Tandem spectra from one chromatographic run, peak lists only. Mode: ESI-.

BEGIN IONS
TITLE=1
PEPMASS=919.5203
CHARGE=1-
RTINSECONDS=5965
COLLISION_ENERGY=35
413.4235 7
431.4224 9
487.3843 8
505.3667 23
755.5377 5
773.5280 100
END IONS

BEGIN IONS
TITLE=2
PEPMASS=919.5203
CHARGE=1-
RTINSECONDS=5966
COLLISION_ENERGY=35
413.4014 6
431.3240 8
432.4462 2
487.3734 11
488.4767 3
505.4048 20
506.4856 6
755.5413 6
756.6629 2
773.5461 100
774.5491 43
END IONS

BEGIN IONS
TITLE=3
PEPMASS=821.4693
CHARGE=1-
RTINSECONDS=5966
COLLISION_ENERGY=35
249.2568 25
253.1078 5
289.2707 61
307.2462 18
485.0867 9
490.2222 4
507.0764 12
525.1505 25
543.2656 6
746.1969 3
757.3347 49
774.4528 9
775.3060 100
776.1060 3
803.7087 6
END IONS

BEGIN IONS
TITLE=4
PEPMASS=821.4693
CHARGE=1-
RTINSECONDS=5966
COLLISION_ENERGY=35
245.1457 2
249.2663 18
250.2563 4
271.3170 3
289.2319 50
290.2900 12
307.2691 12
308.2817 6
477.3729 3
485.2766 7
491.4560 5
507.4474 13
524.6805 4
525.3927 24
526.2214 3
543.3994 2
713.6214 2
757.2985 49
758.2627 12
759.0558 2
775.2780 100
776.3801 45
786.6489 16
804.4991 7
END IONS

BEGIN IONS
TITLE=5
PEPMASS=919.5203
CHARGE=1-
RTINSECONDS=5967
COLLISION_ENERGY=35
413.3216 2
414.4307 4
415.3147 2
431.3102 7
432.3987 7
487.4069 7
488.3896 8
489.4693 2
505.3338 12
506.4054 14
507.5073 6
755.5880 2
756.5683 4
757.5351 3
773.6843 29
774.5800 100
775.6163 53
END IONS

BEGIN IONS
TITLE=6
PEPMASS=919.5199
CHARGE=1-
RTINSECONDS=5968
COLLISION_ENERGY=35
413.3199 5
431.4136 8
487.3632 10
505.3756 20
755.5767 6
773.5086 100
END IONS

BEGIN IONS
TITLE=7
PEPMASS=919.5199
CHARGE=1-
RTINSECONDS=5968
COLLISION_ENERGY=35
413.4007 6
414.4429 3
431.2988 12
487.4177 10
488.4474 4
505.3840 21
506.4004 8
755.4964 5
756.5812 3
773.5367 100
774.5346 55
END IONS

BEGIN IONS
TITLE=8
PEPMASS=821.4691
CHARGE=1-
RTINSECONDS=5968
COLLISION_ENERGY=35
244.8810 2
249.2346 18
253.0233 5
289.2828 62
307.2975 14
485.1438 7
490.4526 2
507.2174 9
525.1903 19
539.4057 3
543.1948 8
677.6400 3
738.7481 3
757.0779 29
757.7281 15
774.5193 8
775.3314 100
802.6556 4
803.7700 3
END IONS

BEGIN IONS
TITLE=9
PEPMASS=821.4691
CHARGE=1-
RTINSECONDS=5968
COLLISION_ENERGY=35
249.1947 20
253.0927 4
289.2326 65
290.2462 7
307.3080 13
308.3593 3
445.2519 3
484.9972 11
507.2700 19
508.4771 3
525.2220 27
526.2972 2
539.5683 3
543.1225 8
544.1531 2
677.3565 3
717.6177 2
741.4100 2
757.2996 48
758.3244 12
775.3266 100
776.2808 16
782.6598 2
786.7346 14
803.2885 3
804.4868 5
END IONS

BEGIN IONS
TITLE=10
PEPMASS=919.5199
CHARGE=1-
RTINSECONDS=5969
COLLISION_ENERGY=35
413.4539 5
414.3052 3
431.3431 5
432.3470 7
487.4417 7
488.3963 7
505.4077 13
506.4094 14
507.5075 3
755.7902 2
756.6144 6
773.5122 18
774.5578 100
775.5446 36
END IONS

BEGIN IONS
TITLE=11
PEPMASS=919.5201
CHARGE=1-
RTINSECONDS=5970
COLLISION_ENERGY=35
413.3862 7
431.3997 10
487.3824 11
505.4520 22
755.5632 6
773.5663 100
END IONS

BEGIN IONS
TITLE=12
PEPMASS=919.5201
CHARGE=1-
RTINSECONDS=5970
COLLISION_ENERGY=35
413.3670 6
414.3969 2
431.3481 9
432.4363 2
487.3859 10
488.5226 3
505.4129 20
506.4594 4
755.4995 5
756.6536 3
773.5766 100
774.5233 51
END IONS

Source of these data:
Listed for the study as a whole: Petroselinum crispum, blank sample
Instrument: LTQ-FT (Thermo Fisher Scientific)
This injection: tissue: shoot; cultivar: Paramount; treatment: cultivation shelf grown
Dataset: LC-MS analysis of parsley
Repository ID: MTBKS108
